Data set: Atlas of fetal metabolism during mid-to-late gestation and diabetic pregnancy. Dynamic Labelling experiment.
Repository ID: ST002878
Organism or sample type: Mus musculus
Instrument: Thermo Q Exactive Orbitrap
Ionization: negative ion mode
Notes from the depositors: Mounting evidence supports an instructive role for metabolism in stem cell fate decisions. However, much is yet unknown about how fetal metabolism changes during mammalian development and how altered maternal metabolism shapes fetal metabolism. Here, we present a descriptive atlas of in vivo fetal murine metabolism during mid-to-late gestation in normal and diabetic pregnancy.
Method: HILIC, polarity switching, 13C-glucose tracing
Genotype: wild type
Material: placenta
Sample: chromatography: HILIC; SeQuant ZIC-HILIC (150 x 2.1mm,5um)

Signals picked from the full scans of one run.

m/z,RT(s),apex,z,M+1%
194.9357,970,2.1e4,-,-
601.6692,970,2.0e4,-,-
523.7207,970,2.0e4,-,-
683.6149,970,1.9e4,-,-
253.1439,970,1.5e4,-,-
130.0860,970,1.4e4,-,-
408.7597,970,1.4e4,-,-
464.7621,973,2.0e5,-,-
235.1205,973,1.4e5,1,13
520.7286,973,1.1e5,-,-
602.6742,973,9.6e4,-,-
400.7887,973,8.8e4,-,-
344.8221,973,8.4e4,-,-
407.7911,973,7.7e4,-,-
325.8458,973,7.6e4,-,-
466.7602,973,5.6e4,-,-
292.1912,973,2.4e4,-,-
298.8761,973,1.9e4,-,-
228.0691,973,1.1e4,-,-
448.7884,977,2.3e5,-,-
269.8795,977,1.1e5,-,-
488.7809,977,1.0e5,-,-
504.7549,977,1.0e5,-,-
309.8719,977,9.1e4,-,-
391.8174,977,8.4e4,-,-
262.8772,977,7.9e4,-,-
384.8150,977,6.0e4,-,-
328.8483,977,5.7e4,-,-
450.7863,977,4.9e4,-,-
409.9298,977,2.4e4,-,-
344.8612,977,2.1e4,-,-
222.9226,977,2.1e4,-,-
235.1328,977,2.0e4,-,-
210.9252,977,1.7e4,-,-
192.9146,977,1.5e4,-,-
178.0531,977,1.1e4,-,-
125.8989,977,9.9e3,-,-
432.8143,980,2.4e5,-,-
178.9328,980,1.7e5,-,-
472.8069,980,1.0e5,-,-
253.9054,980,8.8e4,-,-
375.8432,980,7.5e4,-,-
206.9104,980,5.4e4,-,-
415.8359,980,4.1e4,-,-
187.9332,980,4.0e4,-,-
368.8407,980,3.5e4,-,-
594.7447,980,2.9e4,-,-
434.8121,980,2.8e4,-,-
481.8067,980,2.8e4,-,-
282.9026,980,2.5e4,-,-
118.0496,980,2.4e4,-,-
240.8890,980,2.0e4,-,-
514.7710,980,1.8e4,-,-
109.9846,980,1.8e4,-,-
124.0060,980,1.5e4,-,-
332.8667,980,1.5e4,-,-
400.8306,980,1.3e4,-,-
250.9181,980,1.3e4,-,-
520.7765,980,1.2e4,-,-
293.8980,983,1.2e5,-,-
359.8694,983,8.4e4,-,-
538.7776,983,4.7e4,-,-
578.7710,983,2.9e4,-,-
312.8744,983,2.7e4,-,-
327.9843,983,2.6e4,-,-
644.7425,983,2.5e4,-,-
465.8325,983,2.4e4,-,-
399.8626,983,2.4e4,-,-
466.8018,983,2.3e4,-,-
284.8977,983,1.9e4,-,-
322.8926,983,1.9e4,-,-
328.8876,983,1.7e4,-,-
269.9004,983,1.6e4,-,-
288.8950,983,1.6e4,-,-
302.8977,983,1.6e4,-,-
490.8212,983,1.5e4,-,-
515.8933,983,1.4e4,-,-
620.7367,983,1.1e4,-,-
452.8168,983,1.1e4,-,-
480.7842,983,1.1e4,-,-
292.8743,983,1.1e4,-,-
456.8332,987,1.1e5,-,-
522.8030,987,4.6e4,-,-
393.9557,987,3.9e4,-,-
433.9480,987,2.8e4,-,-
628.7684,987,2.5e4,-,-
499.9197,987,2.4e4,-,-
398.8391,987,2.2e4,-,-
539.9119,987,1.7e4,-,-
375.8656,987,1.7e4,-,-
388.8647,987,1.6e4,-,-
840.6975,987,1.3e4,-,-
320.8741,987,1.0e4,-,-
465.8082,987,9.8e3,-,-
166.0473,987,9.3e3,-,-
297.2427,987,8.3e3,-,-
450.8282,990,2.6e4,-,-
562.7964,990,2.5e4,-,-
556.7928,990,2.0e4,-,-
504.8028,990,1.8e4,-,-
408.8532,990,1.7e4,-,-
311.1680,990,1.6e4,-,-
422.8559,990,1.4e4,-,-
645.8761,990,1.1e4,-,-
280.8816,990,1.1e4,-,-
550.7861,990,1.0e4,-,-
122.0316,990,9.3e3,-,-
235.1806,990,9.0e3,-,-
206.9489,993,2.0e5,-,-
277.9240,993,1.9e5,-,-
237.9313,993,1.0e5,-,-
171.9592,993,9.8e4,-,-
440.8592,993,9.5e4,-,-
343.8954,993,8.8e4,-,-
506.8302,993,4.1e4,-,-
546.8230,993,2.1e4,-,-
145.9822,993,1.8e4,-,-
605.8837,993,1.7e4,-,-
210.0798,993,1.5e4,-,-
384.8574,993,1.3e4,-,-
71.0125,993,9.4e3,-,-
114.9349,993,9.0e3,-,-
114.9568,993,8.7e3,-,-
407.8414,993,8.6e3,-,-
125.0231,993,8.6e3,-,-
312.9135,997,1.3e5,-,-
464.8110,997,2.0e4,-,-
437.8245,997,1.8e4,-,-
370.8713,997,1.6e4,-,-
570.7758,997,1.2e4,-,-
424.8347,997,1.1e4,-,-
457.8208,997,1.0e4,-,-
580.8106,997,9.8e3,-,-
692.7173,997,9.8e3,-,-
286.9244,1000,3.1e4,-,-
291.1994,1000,1.7e4,-,-
211.9519,1000,1.7e4,-,-
372.8918,1000,1.6e4,-,-
253.9264,1000,1.6e4,-,-
540.8177,1000,1.4e4,-,-
383.8878,1000,1.4e4,-,-
436.8408,1000,1.4e4,-,-
598.7568,1000,1.0e4,-,-
351.8568,1000,9.6e3,-,-
224.9149,1004,3.4e4,-,-
498.7983,1004,2.7e4,-,-
604.7635,1004,2.0e4,-,-
361.0030,1004,1.9e4,-,-
449.8590,1004,1.8e4,-,-
449.8341,1004,1.6e4,-,-
230.9351,1004,1.4e4,-,-
174.9609,1004,1.2e4,-,-
74.9951,1004,1.2e4,-,-
234.9206,1004,1.2e4,-,-
172.9914,1004,1.2e4,-,-
548.7948,1004,1.1e4,-,-
466.9669,1004,1.0e4,-,-
824.7229,1004,9.7e3,-,-
326.9170,1004,9.1e3,-,-
156.9429,1007,3.3e4,-,-
347.8848,1007,2.2e4,-,-
434.8525,1007,2.2e4,-,-
233.9233,1007,1.8e4,-,-
280.9417,1007,1.2e4,-,-
268.9238,1011,1.6e5,1,7
184.9665,1011,6.0e4,-,-
589.9097,1011,2.4e4,-,-
612.7943,1011,2.3e4,-,-
202.9515,1011,1.6e4,-,-
474.8470,1011,1.4e4,-,-
198.9355,1011,1.3e4,-,-
208.9335,1011,1.3e4,-,-
130.0496,1011,1.1e4,-,-
558.7646,1011,1.1e4,-,-
169.1221,1011,1.0e4,-,-
116.0704,1011,8.7e3,-,-
291.9106,1011,8.6e3,-,-
131.0700,1011,7.7e3,-,-
304.9002,1014,2.0e4,-,-
282.9107,1014,1.5e4,-,-
564.7699,1014,9.8e3,-,-
238.9283,1014,9.7e3,-,-
335.8819,1014,9.7e3,-,-
460.8238,1014,9.5e3,-,-
384.8748,1014,8.7e3,-,-
448.8359,1017,3.1e4,-,-
306.9208,1017,3.0e4,-,-
166.9561,1017,2.7e4,-,-
488.8283,1017,1.7e4,-,-
368.8823,1017,1.7e4,-,-
366.8873,1017,1.4e4,-,-
274.9368,1017,1.2e4,-,-
125.0594,1017,9.0e3,-,-
523.9380,1021,2.5e4,-,-
359.8904,1021,1.7e4,-,-
367.8806,1021,1.6e4,-,-
246.8971,1021,1.1e4,-,-
189.9415,1021,9.4e3,-,-
156.9070,1024,8.8e4,-,-
160.9087,1024,3.0e4,-,-
